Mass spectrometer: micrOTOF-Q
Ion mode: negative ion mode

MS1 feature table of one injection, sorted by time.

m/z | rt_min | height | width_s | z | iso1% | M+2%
955.581 | 16.72 | 6.4e2 | 3 | 1 | 67 | -
325.187 | 16.72 | 5.2e2 | 7 | - | - | -
387.111 | 16.73 | 1.9e2 | 5 | - | - | -
555.215 | 16.73 | 1.8e2 | 3 | - | - | -
656.892 | 16.74 | 2.6e2 | 4 | - | - | -
520.909 | 16.75 | 5.1e2 | 6 | - | - | -
478.352 | 16.75 | 1.8e2 | 4 | - | - | -
284.269 | 16.76 | 1.8e2 | 2 | - | - | -
685.481 | 16.76 | 2.6e2 | 4 | - | - | -
312.173 | 16.76 | 1.7e2 | 6 | - | - | -
325.188 | 16.77 | 3.5e2 | 2 | - | - | -
351.254 | 16.77 | 1.8e2 | 2 | - | - | -
724.880 | 16.77 | 1.8e2 | 4 | - | - | -
311.170 | 16.79 | 4.6e2 | 9 | - | - | -
180.976 | 16.79 | 4.5e2 | 1 | - | - | -
180.973 | 16.83 | 4.6e2 | 4 | - | - | -
182.990 | 16.83 | 4.0e2 | 7 | - | - | -
389.305 | 16.83 | 2.2e2 | 2 | - | - | -
862.552 | 16.83 | 2.7e2 | 2 | - | - | -
182.986 | 16.84 | 4.3e2 | 3 | - | - | -
249.962 | 16.84 | 1.7e2 | 2 | - | - | -
100.934 | 16.85 | 2.6e2 | 2 | - | - | -
389.311 | 16.85 | 2.4e2 | 2 | - | - | -
863.562 | 16.85 | 2.0e2 | 3 | - | - | -
861.552 | 16.85 | 2.8e2 | 4 | - | - | -
339.198 | 16.85 | 1.8e2 | 6 | - | - | -
789.481 | 16.85 | 1.8e2 | 4 | - | - | -
588.898 | 16.86 | 3.8e2 | 1 | - | - | -
846.551 | 16.87 | 2.4e2 | 2 | - | - | -
182.991 | 16.88 | 4.5e2 | 3 | - | - | -
982.603 | 16.89 | 6.6e2 | 7 | 1 | 44 | -
710.493 | 16.90 | 2.7e2 | 2 | - | - | -
325.184 | 16.91 | 6.0e2 | 7 | 1 | 28 | -
686.494 | 16.92 | 2.6e2 | 5 | - | - | -
682.416 | 16.93 | 1.9e2 | 2 | - | - | -
709.483 | 16.94 | 4.2e2 | 3 | - | - | -
681.415 | 16.94 | 2.7e2 | 3 | - | - | -
297.152 | 16.94 | 2.6e2 | 4 | - | - | -
683.467 | 16.94 | 3.2e2 | 2 | - | - | -
709.492 | 16.95 | 3.7e2 | 7 | - | - | -
311.170 | 16.96 | 4.5e2 | 4 | - | - | -
685.490 | 16.96 | 5.0e2 | 6 | - | - | -
983.606 | 16.97 | 2.0e2 | 2 | - | - | -
100.936 | 16.98 | 1.9e2 | 3 | - | - | -
822.544 | 16.99 | 5.8e2 | 2 | - | - | -
182.985 | 16.99 | 2.8e2 | 4 | - | - | -
685.483 | 16.99 | 2.3e2 | 7 | - | - | -
728.539 | 17.01 | 2.2e2 | 3 | - | - | -
981.593 | 17.02 | 5.0e2 | 4 | - | - | -
341.306 | 17.03 | 5.4e2 | 3 | - | - | -
339.202 | 17.04 | 2.3e2 | 3 | - | - | -
425.360 | 17.05 | 3.7e2 | 3 | - | - | -
180.975 | 17.06 | 4.8e2 | 2 | - | - | -
452.922 | 17.07 | 3.5e2 | 6 | - | - | -
339.196 | 17.08 | 2.2e2 | 3 | - | - | -
520.915 | 17.09 | 2.1e2 | 5 | - | - | -
182.990 | 17.10 | 4.1e2 | 11 | - | - | -
709.498 | 17.13 | 2.9e2 | 2 | - | - | -
489.249 | 17.13 | 3.0e2 | 3 | - | - | -
452.923 | 17.17 | 3.7e2 | 2 | - | - | -
685.492 | 17.17 | 2.4e2 | 4 | - | - | -
588.895 | 17.18 | 2.3e2 | 3 | - | - | -
931.578 | 17.19 | 1.9e2 | 2 | - | - | -
311.168 | 17.20 | 6.5e2 | 10 | - | - | -
445.241 | 17.21 | 6.1e2 | 2 | - | - | -
623.448 | 17.21 | 2.3e2 | 6 | - | - | -
355.319 | 17.21 | 4.9e2 | 2 | - | - | -
397.365 | 17.22 | 3.2e2 | 4 | - | - | -
666.031 | 17.22 | 1.8e2 | 1 | - | - | -
182.991 | 17.23 | 5.8e2 | 5 | - | - | -
419.319 | 17.23 | 1.8e2 | 2 | - | - | -
791.496 | 17.24 | 2.9e2 | 2 | - | - | -
297.152 | 17.25 | 3.1e2 | 5 | - | - | -
724.888 | 17.25 | 2.8e2 | 2 | - | - | -
588.901 | 17.26 | 6.9e2 | 4 | - | - | -
411.313 | 17.26 | 2.1e2 | 3 | - | - | -
326.190 | 17.26 | 1.9e2 | 3 | - | - | -
520.911 | 17.27 | 6.7e2 | 7 | - | - | -
339.196 | 17.27 | 2.5e2 | 4 | - | - | -
665.416 | 17.27 | 2.1e2 | 3 | - | - | -
182.986 | 17.29 | 5.0e2 | 2 | - | - | -
339.203 | 17.29 | 2.9e2 | 1 | - | - | -
329.153 | 17.30 | 2.8e2 | 2 | - | - | -
957.606 | 17.31 | 2.6e2 | 2 | - | - | -
311.167 | 17.35 | 6.1e2 | 8 | - | - | -
339.197 | 17.36 | 5.0e2 | 4 | - | - | -
685.480 | 17.36 | 3.9e2 | 3 | - | - | -
686.495 | 17.36 | 1.7e2 | 2 | - | - | -
709.490 | 17.37 | 3.4e2 | 6 | 1 | 42 | -
312.167 | 17.38 | 2.1e2 | 4 | - | - | -
182.989 | 17.39 | 5.0e2 | 8 | - | - | -
817.527 | 17.39 | 3.4e2 | 2 | 1 | 53 | -
966.025 | 17.39 | 2.0e2 | 3 | - | - | -
966.011 | 17.41 | 1.6e2 | 4 | - | - | -
791.512 | 17.42 | 2.3e2 | 4 | - | - | -
515.415 | 17.43 | 3.6e2 | 3 | - | - | -
709.477 | 17.43 | 2.3e2 | 3 | - | - | -
180.974 | 17.43 | 5.9e2 | 5 | - | - | -
656.886 | 17.44 | 2.4e2 | 3 | - | - | -
588.899 | 17.45 | 4.5e2 | 3 | 1 | 23 | -
